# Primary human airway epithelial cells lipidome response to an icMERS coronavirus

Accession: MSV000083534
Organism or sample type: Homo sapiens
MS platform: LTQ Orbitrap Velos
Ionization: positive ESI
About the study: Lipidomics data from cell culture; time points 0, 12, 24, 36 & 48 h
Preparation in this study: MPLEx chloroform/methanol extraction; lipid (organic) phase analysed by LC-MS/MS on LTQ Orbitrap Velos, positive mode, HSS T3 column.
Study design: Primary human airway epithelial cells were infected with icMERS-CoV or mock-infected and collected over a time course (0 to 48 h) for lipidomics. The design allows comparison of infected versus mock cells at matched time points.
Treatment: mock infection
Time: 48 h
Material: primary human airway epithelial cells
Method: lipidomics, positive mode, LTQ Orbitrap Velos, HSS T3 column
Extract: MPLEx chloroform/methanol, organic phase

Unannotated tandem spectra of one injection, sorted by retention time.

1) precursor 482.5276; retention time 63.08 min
|mass/charge|RelativeIntensity|
|-----|-----|
|226.217|100|
|170.194|50|
|283.294|37|
|466.545|32|
|422.490|31|
|423.454|20|
|329.324|18|
|440.386|17|
|171.139|17|
|474.112|17|
|310.332|17|
|327.971|16|
|340.202|15|
|450.393|12|
|407.807|11|
|420.347|10|
|198.143|10|
|323.231|10|

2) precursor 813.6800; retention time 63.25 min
|mass/charge|RelativeIntensity|
|-----|-----|
|184.011|100|
|795.898|24|
|726.604|10|
|606.754|10|
|207.972|8|
|672.649|7|
|628.722|7|
|754.673|4|
|715.679|4|

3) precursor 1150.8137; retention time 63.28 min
|mass/charge|RelativeIntensity|
|-----|-----|
|548.529|100|
|547.426|63|
|1133.324|56|
|802.816|47|
|988.768|39|
|1132.590|38|
|645.821|33|
|521.479|29|
|522.563|24|
|922.385|23|
|1063.555|22|
|790.620|21|
|664.739|20|
|1065.882|19|
|800.948|18|
|588.598|17|
|1107.303|17|
|821.025|16|

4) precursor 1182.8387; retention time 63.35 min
|mass/charge|RelativeIntensity|
|-----|-----|
|1094.950|100|
|1164.320|68|
|1082.268|67|
|1095.910|60|
|1165.344|54|
|943.427|53|
|814.720|53|
|696.907|47|
|544.552|46|
|1125.143|36|
|512.603|36|
|1121.369|36|
|1086.966|35|
|1020.781|33|
|1066.382|32|
|746.849|32|
|578.536|31|
|1153.303|30|

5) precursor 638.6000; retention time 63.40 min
|mass/charge|RelativeIntensity|
|-----|-----|
|283.262|100|
|311.294|93|
|481.851|46|
|94.019|45|
|413.845|45|
|183.057|44|
|395.354|43|
|155.927|43|
|180.216|42|
|198.835|40|
|304.810|39|
|231.952|38|
|174.820|35|
|96.132|35|

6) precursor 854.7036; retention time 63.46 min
|mass/charge|RelativeIntensity|
|-----|-----|
|184.073|100|
|671.611|41|
|185.077|7|
|124.999|7|
|146.981|7|
|207.997|6|
|795.619|4|

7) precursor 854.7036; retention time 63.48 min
|mass/charge|RelativeIntensity|
|-----|-----|
|795.719|100|
|713.840|50|
|836.785|22|
|837.781|14|
|767.672|13|
|669.633|12|
|794.790|8|
|184.035|6|
|712.771|6|
|796.767|5|
|711.806|5|

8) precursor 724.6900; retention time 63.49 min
|mass/charge|RelativeIntensity|
|-----|-----|
|708.107|100|
|351.379|93|
|681.626|78|
|706.876|68|
|364.226|40|
|666.741|36|
|333.396|28|
|682.557|24|
|689.827|17|
|339.997|15|
|600.661|15|
|361.299|13|
|627.793|11|
|689.216|11|
|390.426|8|
|706.194|8|
|386.341|8|
|679.562|7|

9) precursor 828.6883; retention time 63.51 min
|mass/charge|RelativeIntensity|
|-----|-----|
|184.071|100|
|687.774|58|
|643.689|55|
|810.838|37|
|185.066|12|
|769.901|12|
|686.789|11|
|741.681|6|
|575.526|6|
|811.590|5|
|785.773|5|
|576.602|4|
|685.877|4|

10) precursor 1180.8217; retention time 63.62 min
|mass/charge|RelativeIntensity|
|-----|-----|
|1163.208|100|
|604.693|83|
|1164.322|51|
|694.673|48|
|1018.659|43|
|325.389|37|
|820.786|32|
|540.472|31|
|1008.243|29|
|1035.662|26|
|926.365|26|
|1096.057|26|
|823.862|25|
|1096.724|24|
|533.437|23|
|885.657|23|
|841.783|22|
|495.732|22|

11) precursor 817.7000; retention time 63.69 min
|mass/charge|RelativeIntensity|
|-----|-----|
|184.025|100|
|799.776|33|
|185.020|26|
|632.665|17|
|186.015|9|

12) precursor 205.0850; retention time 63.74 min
|mass/charge|RelativeIntensity|
|-----|-----|
|149.021|100|
|163.998|24|
|163.085|20|
|187.218|19|
|145.030|8|
|135.141|7|

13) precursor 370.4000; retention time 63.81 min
|mass/charge|RelativeIntensity|
|-----|-----|
|352.436|100|
|338.399|96|
|339.387|17|
|329.002|13|
|353.264|10|

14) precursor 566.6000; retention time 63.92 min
|mass/charge|RelativeIntensity|
|-----|-----|
|267.267|100|
|548.576|15|
|508.543|9|
|298.310|6|
|310.309|6|
|300.326|5|
|282.278|5|

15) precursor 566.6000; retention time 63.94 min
|mass/charge|RelativeIntensity|
|-----|-----|
|267.294|100|
|548.695|68|
|549.602|34|
|300.363|24|
|309.345|14|
|298.356|12|
|281.305|12|
|282.338|11|
|547.790|10|
|310.368|10|
|284.313|7|
|299.331|6|
|506.521|5|
|268.150|4|
|296.341|4|
|537.789|4|

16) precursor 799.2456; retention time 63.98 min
|mass/charge|RelativeIntensity|
|-----|-----|
|184.073|100|
|311.062|14|
|185.077|11|
|167.979|4|

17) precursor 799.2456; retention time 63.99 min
|mass/charge|RelativeIntensity|
|-----|-----|
|739.605|100|
|184.044|57|
|740.629|50|
|781.775|46|
|780.832|39|
|657.729|37|
|547.511|36|
|658.755|35|
|615.670|17|
|710.836|16|
|755.760|13|
|742.019|12|
|515.363|9|
|756.755|8|
|711.886|7|
|782.646|7|
|616.760|7|
|185.035|6|

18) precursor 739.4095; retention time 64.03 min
|mass/charge|RelativeIntensity|
|-----|-----|
|365.382|100|
|722.251|59|
|347.400|27|
|340.044|21|
|720.857|7|

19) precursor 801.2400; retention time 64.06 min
|mass/charge|RelativeIntensity|
|-----|-----|
|184.176|100|
|660.791|52|
|783.940|45|
|659.838|24|
|782.883|23|
|185.062|8|
|516.308|8|
|742.172|7|
|745.965|7|
|677.965|7|
|784.809|7|
|738.861|7|
|548.540|7|
|491.959|6|
|367.266|6|
|517.505|5|
|666.879|5|
|739.878|5|

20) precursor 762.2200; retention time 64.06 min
|mass/charge|RelativeIntensity|
|-----|-----|
|184.073|100|
|149.045|32|
|301.058|31|
|361.025|24|
|299.061|24|
|300.062|16|
|283.048|16|
|417.033|15|
|357.067|15|
|185.077|14|
|221.084|13|
|281.050|13|
|167.055|12|
|225.043|12|
|343.015|11|
|359.029|11|
|360.028|10|
|151.041|10|

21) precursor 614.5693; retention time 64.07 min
|mass/charge|RelativeIntensity|
|-----|-----|
|497.547|100|
|264.268|66|
|496.544|16|
|118.122|7|
|292.299|7|
|558.409|6|

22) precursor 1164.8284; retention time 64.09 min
|mass/charge|RelativeIntensity|
|-----|-----|
|1164.839|100|
|678.845|45|
|659.837|31|
|1003.059|21|
|676.936|20|
|1147.515|20|
|719.716|17|
|1130.121|16|
|688.404|16|
|677.826|15|
|560.463|14|
|562.530|13|
|534.368|12|
|515.619|11|
|865.053|10|
|838.872|10|
|1106.884|10|
|804.981|10|

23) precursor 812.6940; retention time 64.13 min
|mass/charge|RelativeIntensity|
|-----|-----|
|184.073|100|
|207.997|81|
|605.548|22|
|120.966|13|
|627.529|7|

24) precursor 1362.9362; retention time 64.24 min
|mass/charge|RelativeIntensity|
|-----|-----|
|1345.343|100|
|817.333|56|
|1202.003|49|
|1328.974|44|
|1201.090|43|
|981.183|40|
|1084.156|33|
|1278.378|33|
|1330.330|30|
|1262.081|29|
|1346.482|29|
|1248.521|27|
|1231.354|27|
|1037.226|27|
|729.743|27|
|1026.533|26|
|871.676|26|
|910.070|25|

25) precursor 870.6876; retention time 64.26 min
|mass/charge|RelativeIntensity|
|-----|-----|
|184.011|100|
|685.701|81|
|794.802|7|
|807.580|7|
|790.456|6|
|852.953|5|
|812.743|4|

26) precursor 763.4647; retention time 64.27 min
|mass/charge|RelativeIntensity|
|-----|-----|
|408.464|100|
|746.981|41|
|390.431|37|
|407.480|33|
|747.676|33|
|746.138|29|
|579.754|19|
|322.092|18|
|640.837|16|
|184.184|15|
|507.364|14|
|721.786|13|
|748.671|11|
|666.740|10|
|721.092|10|
|623.591|10|
|706.660|9|
|508.349|9|

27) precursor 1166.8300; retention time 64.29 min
|mass/charge|RelativeIntensity|
|-----|-----|
|1107.296|100|
|1149.073|71|
|1108.571|41|
|840.843|37|
|1122.745|36|
|536.741|36|
|1106.455|33|
|990.438|31|
|554.467|28|
|1139.331|27|
|1159.095|27|
|985.085|27|
|925.236|25|
|437.441|24|
|930.563|23|
|1035.864|23|
|823.085|22|
|982.920|22|

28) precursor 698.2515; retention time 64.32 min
|mass/charge|RelativeIntensity|
|-----|-----|
|221.084|100|
|225.042|91|
|239.094|65|
|149.044|62|
|299.061|56|
|295.102|45|
|281.050|30|
|167.055|23|
|369.121|19|
|355.069|12|
|313.113|9|
|227.021|5|
|209.011|4|

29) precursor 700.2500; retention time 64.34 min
|mass/charge|RelativeIntensity|
|-----|-----|
|225.042|100|
|221.084|89|
|149.044|83|
|239.094|57|
|299.061|39|
|167.055|32|
|227.038|32|
|223.080|30|
|226.042|28|
|301.058|26|
|222.084|21|
|281.050|20|
|241.091|17|
|300.061|16|
|151.041|13|
|240.095|12|
|283.048|12|
|150.043|10|

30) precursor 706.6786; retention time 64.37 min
|mass/charge|RelativeIntensity|
|-----|-----|
|184.073|100|
|264.267|14|
|453.213|7|
|580.362|6|
